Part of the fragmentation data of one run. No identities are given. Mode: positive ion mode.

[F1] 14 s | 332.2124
98.985 98
100.989 5
136.061 2
176.989 9
210.056 2
242.864 4
256.130 2
258.878 2
259.879 9
260.875 24
261.856 5
269.267 2
270.269 9
285.857 2
286.853 10
302.867 2
303.867 9
304.864 30
320.870 2
332.212 100

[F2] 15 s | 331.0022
98.985 100
100.989 3
116.995 2
174.992 5
176.989 8
240.866 2
258.877 10
268.263 3
269.267 19
270.270 2
284.856 4
302.867 12

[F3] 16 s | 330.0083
98.985 100
100.989 1
116.995 2
174.992 7
176.989 5
229.105 1
257.879 1
258.877 4
268.263 69
269.267 15
284.855 2
301.871 2
302.867 5

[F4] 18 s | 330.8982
67.085 1
98.985 100
100.989 2
116.995 2
174.992 5
176.989 9
240.866 2
258.877 11
268.263 3
269.267 23
270.270 2
284.856 4
301.871 1
302.867 12

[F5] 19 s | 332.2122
98.985 89
100.989 4
176.989 8
210.057 3
242.865 4
258.877 2
259.878 8
260.875 22
261.856 5
270.270 14
286.854 6
303.866 10
304.865 28
332.212 100

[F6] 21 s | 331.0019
98.985 100
100.989 3
116.995 2
174.992 5
176.989 9
240.866 1
258.877 12
268.263 3
269.267 23
270.270 2
284.856 3
302.867 13
303.868 1

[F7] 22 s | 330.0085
98.985 100
100.989 1
116.995 2
174.992 7
176.989 5
229.105 1
257.880 1
258.877 4
268.263 71
269.267 14
284.856 1
301.870 1
302.867 5

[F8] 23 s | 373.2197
73.047 7
91.058 22
92.057 3
93.054 3
253.881 1
264.879 1
270.975 3
278.867 1
285.010 4
286.011 3
287.007 14
288.007 1
305.016 1
357.066 3
373.220 100

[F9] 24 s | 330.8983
98.985 100
100.989 2
116.995 2
174.992 5
176.989 7
240.867 2
258.877 8
268.264 3
269.267 19
270.270 2
284.856 3
302.867 10

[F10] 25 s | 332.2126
98.985 91
100.989 4
174.992 2
176.989 9
177.993 2
210.056 4
242.865 2
258.877 4
259.878 8
260.875 27
261.856 2
269.267 2
270.269 11
286.854 9
303.868 11
304.831 2
304.864 30
320.870 4
332.212 100

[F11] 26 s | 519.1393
57.015 2
73.047 6
82.029 3
91.058 23
149.045 10
162.902 3
167.056 38
239.095 10
281.051 11
299.061 100
300.062 12
328.699 3
344.975 22
359.027 12
373.906 3

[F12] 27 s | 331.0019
98.985 100
100.989 2
116.995 2
174.992 5
176.989 8
240.866 1
258.877 10
268.263 3
269.267 20
270.270 2
284.856 4
302.867 12

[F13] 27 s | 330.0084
98.985 100
100.989 1
116.995 2
174.992 6
176.989 5
229.105 1
258.877 4
268.263 60
269.267 12
284.856 1
301.870 1
302.867 4

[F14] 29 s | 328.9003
98.985 100
116.995 2
174.992 10
176.989 4
229.105 1
256.879 4
268.263 43
282.858 1
300.868 5

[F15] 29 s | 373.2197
63.900 1
73.047 5
91.058 25
92.057 1
93.054 4
126.826 1
257.053 1
264.878 1
266.911 1
270.977 1
278.865 1
285.009 3
286.010 3
287.007 11
288.007 1
305.019 3
357.068 3
373.220 100

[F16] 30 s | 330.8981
98.985 100
100.989 3
116.995 2
174.992 5
176.989 9
240.867 2
258.877 11
268.263 4
269.267 24
270.270 2
284.856 4
301.869 1
302.867 13

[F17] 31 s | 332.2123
98.985 100
100.989 4
176.989 12
177.992 2
210.057 4
259.878 7
260.874 23
261.856 5
269.266 2
270.270 10
285.855 2
286.855 10
303.867 10
304.865 28
320.870 5
332.213 95

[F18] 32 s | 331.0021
98.985 100
100.989 2
116.995 2
174.992 5
176.989 9
240.867 1
258.877 11
268.263 3
269.267 21
270.270 2
284.856 4
302.867 13

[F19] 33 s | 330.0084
98.985 100
100.989 1
116.995 2
174.992 7
176.989 5
229.105 1
257.880 1
258.877 4
268.263 66
269.267 13
284.857 1
301.871 1
302.867 4

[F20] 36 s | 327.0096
80.948 15
82.945 9
96.922 6
98.919 3
98.985 100
104.107 16
116.995 2
120.003 9
140.068 11
153.991 2
156.042 9
169.986 4
174.992 15
191.033 8
199.984 3
209.044 5
229.010 2
232.016 6
233.017 2
240.953 5
248.010 4
249.011 3
253.959 4
253.985 3
258.963 17
267.068 3
269.948 2
271.969 5
271.997 4
276.974 4
284.980 3
286.956 2
297.992 4
299.991 2
302.992 3
304.966 3

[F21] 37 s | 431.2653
80.948 68
82.945 20
96.922 18
98.920 5
98.985 3
112.896 16
114.894 6
120.003 11
140.068 100
141.072 5
153.991 6
156.042 18
169.964 3
169.986 90
182.079 5
185.960 27
187.958 4
189.956 5
199.983 7
207.965 9
229.011 3
247.913 4
249.076 8
257.146 5
262.996 9
263.911 5
263.991 4
278.993 7
300.988 8
312.992 4
342.998 4
344.993 3
362.917 4
372.009 3
390.016 12
431.262 86

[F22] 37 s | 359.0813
80.948 31
82.027 4
82.945 8
90.977 4
96.922 19
98.919 4
112.896 8
114.893 4
120.003 11
140.068 37
141.071 3
153.991 16
156.042 11
165.996 5
169.965 8
169.986 100
182.079 4
185.960 25
186.061 26
204.072 27
207.028 3
209.962 2
223.956 3
225.040 4
245.005 5
249.080 7
262.995 7
267.080 6
269.042 5
300.040 7
300.989 10
317.973 5
318.052 29
318.977 8
319.056 3
331.083 3

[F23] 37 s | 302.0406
74.097 4
80.948 40
82.945 5
96.922 15
98.919 5
112.896 38
120.003 32
140.068 100
141.072 4
153.991 3
156.042 79
169.986 44
170.989 7
171.980 6
184.056 2
184.083 2
185.960 68
186.061 11
200.973 6
201.974 3
204.072 12
206.068 2
218.984 49
219.985 32
220.981 17
225.039 3
232.015 13
233.016 10
234.013 6
240.232 61
241.235 14
242.000 3
259.151 5
260.010 21
261.011 22
262.008 12

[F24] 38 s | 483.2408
59.061 1
74.097 1
80.948 3
96.922 6
98.919 2
112.896 11
114.893 5
120.003 6
135.977 3
140.068 50
141.072 2
153.991 2
156.042 35
157.046 2
158.040 4
169.965 1
169.986 11
180.895 1
182.079 2
185.960 9
187.957 2
201.933 4
249.075 100
250.077 11
257.147 2
262.998 1
271.064 2
293.112 1
366.154 76
367.156 10

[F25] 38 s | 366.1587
80.948 4
82.945 1
96.922 3
112.896 3
114.893 3
120.003 5
140.068 23
156.042 10
169.986 2
182.079 1
187.956 1
249.075 100
250.077 8
267.086 1
366.154 7

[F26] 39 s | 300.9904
59.061 1
80.948 6
96.922 6
112.896 10
114.893 2
140.068 23
141.072 6
153.991 8
156.042 2
158.040 2
164.921 2
169.965 6
169.986 100
170.989 1
182.079 9
183.062 1
183.082 10
184.056 2
184.082 1
185.960 20
186.061 1
192.024 2
204.071 1
218.983 8
232.015 2
240.232 11
260.010 5

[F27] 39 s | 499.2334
74.097 2
80.948 4
82.945 1
96.922 7
98.919 3
112.896 11
114.893 6
120.003 8
135.977 6
140.068 100
141.072 4
153.991 1
156.042 54
157.046 3
158.040 5
169.965 2
169.986 13
182.079 2
185.960 12
187.957 2
196.867 2
198.052 2
201.933 3
257.147 6
262.997 3
264.995 1
265.070 12
266.072 2
267.000 3
271.063 2
283.081 1
287.038 2
293.111 1
323.006 1
382.149 39
383.151 6

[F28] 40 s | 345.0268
74.097 2
80.948 2
82.945 1
96.922 6
98.919 3
112.896 3
120.003 2
140.068 100
141.072 2
153.991 7
156.042 22
169.965 3
169.986 19
198.053 1
214.006 4
229.010 1
271.064 2
287.037 2

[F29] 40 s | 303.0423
59.061 1
74.097 3
80.948 13
82.945 2
96.922 5
98.919 3
112.896 12
114.893 7
120.003 13
140.068 48
141.072 3
144.102 2
156.042 100
157.046 2
169.986 12
170.988 1
171.962 1
171.982 6
185.960 22
186.061 7
186.962 1
187.957 4
204.072 7
219.984 1
220.981 2
241.236 2
243.118 1
245.005 2
259.150 3
261.129 2
262.008 2
263.015 1

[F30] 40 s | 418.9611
74.097 2
80.948 4
96.922 9
98.919 4
112.896 11
114.893 5
118.086 5
120.003 4
135.977 1
140.068 88
141.072 4
153.991 5
156.042 100
157.046 3
158.040 1
169.965 5
169.986 32
171.979 1
185.960 21
187.957 2
214.006 2
229.980 1
240.232 9
257.145 1
271.064 10
272.067 1
287.038 2
293.111 1
300.988 5
301.285 3
302.962 2
303.140 4
304.142 1
361.004 2

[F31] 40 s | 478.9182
74.097 2
80.948 2
96.922 6
98.919 3
112.896 10
114.893 5
120.003 4
135.977 1
140.068 85
141.072 4
153.991 3
156.042 100
157.046 5
158.040 7
169.965 4
169.986 15
182.079 1
185.960 22
187.957 2
198.052 1
201.934 3
214.006 1
244.984 1
257.147 5
271.064 2
287.038 1
293.112 1
300.988 3
302.964 2
303.140 2
361.003 2

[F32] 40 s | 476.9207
74.097 2
80.948 2
96.922 7
98.919 3
112.896 11
114.893 4
120.003 3
135.977 2
140.068 100
141.072 5
153.991 5
156.042 98
157.046 3
158.040 2
166.084 1
169.965 6
169.986 23
180.894 1
182.079 2
185.960 19
187.956 2
196.868 1
198.053 2
214.006 2
243.918 1
257.147 2
271.064 5
284.992 1
287.037 2
293.110 1
300.988 7
302.962 2
303.140 2
361.004 2

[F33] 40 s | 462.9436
74.097 2
96.922 5
98.919 2
112.896 5
114.893 2
120.003 2
140.068 100
141.072 5
153.991 3
156.042 43
157.046 2
158.040 3
169.965 2
169.986 14
182.079 1
185.960 9
198.053 2
201.934 1
214.006 1
257.147 8
258.150 1
271.064 2
286.967 1
287.037 1
316.983 2

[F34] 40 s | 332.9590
66.902 1
74.097 2
80.948 21
82.945 5
90.977 3
96.922 15
98.919 9
112.896 4
120.003 5
140.068 95
141.072 7
153.991 2
156.042 36
157.046 5
158.040 5
164.920 3
166.084 2
169.986 16
180.895 1
185.960 100
186.962 1
196.869 1
201.934 21
213.927 1
214.006 1
215.923 4
216.924 1
257.147 5
258.151 1
273.006 3
273.927 2
291.016 9
292.017 2
293.013 2

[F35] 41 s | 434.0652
74.097 2
80.948 2
96.922 4
112.896 10
114.893 2
120.003 2
140.068 100
141.072 4
156.042 48
157.046 1
169.965 2
169.986 21
171.981 1
182.079 2
185.960 24
187.957 2
201.934 6
257.147 5
258.151 1
271.064 1
287.038 2
300.988 1
316.984 4

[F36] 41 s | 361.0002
74.097 2
80.948 5
82.945 2
96.922 7
98.919 4
112.896 11
114.893 4
120.003 7
140.068 41
141.072 1
153.991 5
156.042 100
157.046 2
166.084 1
169.965 4
169.986 38
171.981 4
185.960 31
186.962 2
187.957 3
214.006 9
229.980 3
293.111 5
300.988 3
302.962 1
303.140 8
361.002 2

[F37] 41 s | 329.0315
74.097 2
80.948 6
82.945 2
96.922 10
98.919 1
98.985 4
114.893 1
135.977 1
140.068 100
141.072 3
153.991 17
156.042 25
180.894 1
182.058 1
182.079 7
182.891 1
213.926 1
214.007 1
268.263 1
271.064 16

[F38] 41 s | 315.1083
74.097 1
80.948 13
82.945 4
112.896 1
140.068 100
141.072 5
156.042 16
184.012 1
196.868 2
198.053 16
198.865 1
257.011 2
257.147 27
258.150 1
275.021 1

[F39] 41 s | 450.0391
59.061 11
74.097 2
80.948 5
82.945 2
96.922 6
98.919 3
112.896 9
114.893 3
120.003 3
135.977 2
140.068 100
141.072 6
153.991 3
156.042 97
157.046 3
158.040 5
164.920 1
166.084 2
169.986 16
171.980 2
182.079 1
185.960 35
186.962 1
187.957 6
198.052 1
201.934 14
203.931 2
215.923 1
257.147 8
258.150 1
316.984 2
332.166 1
332.956 3

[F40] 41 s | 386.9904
59.061 2
74.097 2
80.948 4
82.945 1
96.922 7
98.919 2
112.896 2
114.893 2
120.003 2
135.977 2
140.068 100
141.071 3
153.991 11
156.042 16
164.920 2
169.986 3
180.894 4
182.058 2
182.079 6
185.960 1
196.868 2
198.053 1
201.934 2
213.926 1
271.064 7

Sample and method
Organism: Bathymodiolus childressi
Instrument: Q Exactive
Study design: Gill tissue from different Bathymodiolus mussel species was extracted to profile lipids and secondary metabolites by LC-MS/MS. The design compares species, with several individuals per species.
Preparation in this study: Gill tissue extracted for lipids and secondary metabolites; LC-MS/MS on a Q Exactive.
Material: gill tissue
Title: Bathymodiolus comp
Tags: metabolomics
